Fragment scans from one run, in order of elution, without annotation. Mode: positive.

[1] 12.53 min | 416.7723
mz,intensity
80.947,100
82.943,14
184.888,12
190.902,20
198.085,8
199.032,9
208.889,6
210.964,11
248.867,10
248.901,6
249.142,6
254.818,7
265.040,8
290.210,7
297.221,10
328.898,9
334.980,7
369.804,7
387.186,7
395.196,8
414.941,7
415.231,25

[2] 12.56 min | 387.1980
mz,intensity
80.946,15
107.961,4
124.932,3
132.985,4
184.896,4
184.979,3
204.981,3
208.893,4
216.924,10
233.017,4
270.986,3
271.093,3
304.303,3
331.176,4
339.349,3
340.784,3
341.182,7
361.792,3
384.982,4
385.256,33
385.288,21
387.198,100

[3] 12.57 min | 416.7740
mz,intensity
80.933,15
80.947,100
82.940,11
101.071,10
107.968,8
190.899,19
191.045,8
208.913,7
210.998,9
217.059,9
248.864,14
260.161,10
266.875,7
312.762,8
315.158,7
369.232,8
374.961,10
394.981,8
414.293,10
414.326,8
415.020,19
415.235,32

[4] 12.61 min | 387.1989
mz,intensity
90.979,5
124.076,5
168.051,6
175.939,6
198.873,6
203.933,5
212.810,5
236.863,6
253.136,5
257.068,5
282.822,5
283.148,6
291.161,5
298.786,6
341.192,8
342.196,5
348.989,6
352.275,5
385.187,9
385.250,32
385.293,10
387.200,100

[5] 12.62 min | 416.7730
mz,intensity
80.948,100
90.974,21
146.989,7
188.044,12
190.900,7
196.863,11
232.977,8
248.866,7
250.812,7
250.859,9
269.818,8
337.163,10
347.982,9
351.827,10
357.198,10
371.236,8
392.993,12
408.984,11
414.271,8
415.138,13
415.227,39
415.262,7

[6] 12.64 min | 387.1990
mz,intensity
80.944,15
82.944,6
90.977,6
132.987,7
133.980,7
173.092,8
184.891,6
216.919,13
218.852,8
218.918,8
220.962,9
223.092,7
238.908,8
274.833,6
278.048,7
278.901,8
296.325,7
341.201,11
360.996,8
384.243,6
385.254,76
387.201,100

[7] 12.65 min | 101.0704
mz,intensity
89.002,13
98.000,4
101.069,100

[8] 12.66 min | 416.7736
mz,intensity
80.947,100
80.998,15
82.945,17
118.967,10
134.017,11
162.999,10
190.880,9
190.900,19
190.920,15
214.063,9
240.857,9
244.863,9
247.053,13
290.976,10
300.816,10
359.212,11
373.814,9
376.727,9
397.111,13
414.983,12
415.230,9
415.265,9

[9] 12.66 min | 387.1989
mz,intensity
80.947,8
81.070,4
87.042,7
90.976,7
114.958,7
142.883,6
169.140,6
181.973,5
193.001,5
218.849,4
269.010,4
284.812,4
285.086,5
285.218,5
300.815,5
341.201,7
349.048,5
364.961,5
373.089,5
385.254,44
385.332,5
387.200,100

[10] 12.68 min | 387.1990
mz,intensity
80.948,5
82.947,10
90.978,5
134.025,4
216.922,15
218.004,3
218.920,5
219.917,4
247.067,8
283.145,6
304.982,4
338.334,5
341.134,4
341.194,13
342.775,10
344.797,5
346.992,5
348.991,5
385.186,4
385.255,34
385.295,10
387.199,100

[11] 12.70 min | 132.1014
mz,intensity
86.097,78
90.976,36
92.903,28
107.011,50
121.965,91
130.157,19
132.098,100

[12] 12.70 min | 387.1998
mz,intensity
80.948,32
82.944,12
90.978,3
157.952,3
216.926,15
218.923,4
223.863,3
238.840,3
268.201,4
300.809,3
302.828,3
304.987,5
329.167,3
331.156,4
339.655,3
340.743,4
341.193,7
341.373,3
368.861,4
385.253,59
385.288,14
387.200,100

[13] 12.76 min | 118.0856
mz,intensity
93.955,8
104.939,9
118.085,100

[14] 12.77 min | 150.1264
mz,intensity
80.947,17
82.946,6
84.043,10
91.052,13
110.058,7
117.974,6
131.926,6
135.102,6
137.090,4
150.128,100

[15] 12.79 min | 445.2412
mz,intensity
80.945,4
140.972,5
200.861,10
206.891,4
213.111,6
215.092,6
217.087,5
256.918,4
256.930,5
383.165,4
399.247,5
399.281,7
402.979,4
407.181,6
419.977,5
424.953,4
430.417,4
443.223,8
443.266,4
443.302,8
443.345,14
445.240,100

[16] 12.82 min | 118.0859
mz,intensity
110.954,3
118.085,100

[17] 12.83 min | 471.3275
mz,intensity
90.975,3
150.971,3
184.982,3
211.018,4
235.921,3
255.060,3
258.813,3
287.089,3
300.202,4
304.958,3
332.834,3
366.338,3
390.929,3
401.266,3
403.008,5
406.187,5
425.285,5
426.294,3
455.177,3
468.351,4
468.924,4
471.331,100

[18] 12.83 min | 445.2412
mz,intensity
80.945,5
107.968,11
131.999,6
147.915,6
158.958,5
184.850,5
189.045,7
216.915,8
219.014,5
225.061,6
226.950,13
241.047,11
258.818,5
278.906,5
341.195,5
397.008,5
399.239,11
404.977,9
442.283,5
443.282,6
443.336,19
445.242,100

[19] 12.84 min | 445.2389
mz,intensity
80.947,14
90.977,7
135.003,10
158.962,5
187.031,5
206.891,5
208.886,6
255.130,6
273.922,4
278.138,5
278.932,4
299.162,5
301.149,5
375.013,6
398.100,5
399.241,4
400.244,12
402.890,5
419.995,5
443.296,22
443.334,33
445.244,100

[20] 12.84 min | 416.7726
mz,intensity
80.947,100
82.946,51
134.998,9
184.886,11
185.887,8
190.898,5
198.858,9
215.875,10
248.861,5
251.935,10
288.275,17
301.800,5
315.209,19
318.989,12
319.787,8
355.975,6
357.198,7
379.052,7
402.029,10
414.278,9
415.236,22

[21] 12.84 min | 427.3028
mz,intensity
80.946,16
82.943,8
90.977,26
164.008,5
171.039,5
226.959,5
254.817,5
256.820,8
258.817,5
312.797,5
319.299,6
325.734,6
332.961,5
345.235,6
356.829,6
369.207,7
381.229,6
411.274,9
423.128,7
425.219,9
425.313,9
427.300,100

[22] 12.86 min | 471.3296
mz,intensity
82.945,16
104.977,7
124.936,3
133.978,4
138.908,4
174.946,5
178.943,4
186.063,3
190.897,4
233.038,4
237.996,5
240.970,3
242.849,7
300.795,4
306.792,5
306.822,10
308.805,5
364.305,6
401.003,4
468.933,6
468.991,4
471.334,100

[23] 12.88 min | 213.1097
mz,intensity
130.086,46
170.192,15
171.189,15
189.960,6
194.970,7
213.111,100

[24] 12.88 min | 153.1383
mz,intensity
137.091,4
153.139,100

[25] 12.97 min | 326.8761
mz,intensity
80.945,23
82.944,21
90.976,90
120.981,17
132.966,24
140.065,25
158.964,100
222.860,19
226.184,17
233.901,39
243.878,16
245.879,17
246.884,24
247.877,23
256.894,16
260.076,16
260.966,27
261.894,51
282.905,21
304.876,16
324.986,17
325.200,20

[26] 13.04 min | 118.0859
mz,intensity
76.931,10
118.086,100

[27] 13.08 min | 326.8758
mz,intensity
80.947,18
90.977,100
96.921,13
115.967,10
134.020,13
134.993,12
140.070,12
158.965,98
190.899,9
198.993,14
216.886,10
216.915,11
261.897,26
263.890,22
279.905,15
281.891,12
288.891,11
302.833,15
305.963,15
324.831,14
325.176,11
325.273,19

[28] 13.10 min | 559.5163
mz,intensity
80.949,2
90.976,2
129.990,2
135.003,3
158.966,2
162.054,2
189.010,2
197.039,2
203.132,2
204.992,3
206.889,2
226.956,2
242.143,2
330.942,2
342.769,2
390.131,2
406.926,2
415.251,2
442.814,2
457.280,3
515.319,3
559.520,100

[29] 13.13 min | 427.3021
mz,intensity
134.977,4
184.894,5
190.902,5
196.867,7
205.051,5
210.895,6
216.847,4
222.969,5
231.003,5
252.876,4
256.752,6
258.899,7
260.949,5
268.140,5
302.136,5
310.842,9
312.826,4
317.039,4
359.202,5
380.815,5
425.301,8
427.301,100

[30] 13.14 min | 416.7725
mz,intensity
80.947,100
122.907,9
132.986,12
184.885,6
206.899,17
212.973,14
242.850,5
246.938,9
248.867,9
249.096,10
276.925,5
289.966,8
290.805,8
300.796,10
332.979,9
347.231,9
350.662,7
372.788,5
379.978,7
415.231,25

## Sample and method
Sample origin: Mus musculus
MS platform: Bruker impact HD (Q-TOF)
Preparation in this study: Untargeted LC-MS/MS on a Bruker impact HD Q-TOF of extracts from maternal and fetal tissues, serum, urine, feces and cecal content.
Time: embryonic day 17.5
Title: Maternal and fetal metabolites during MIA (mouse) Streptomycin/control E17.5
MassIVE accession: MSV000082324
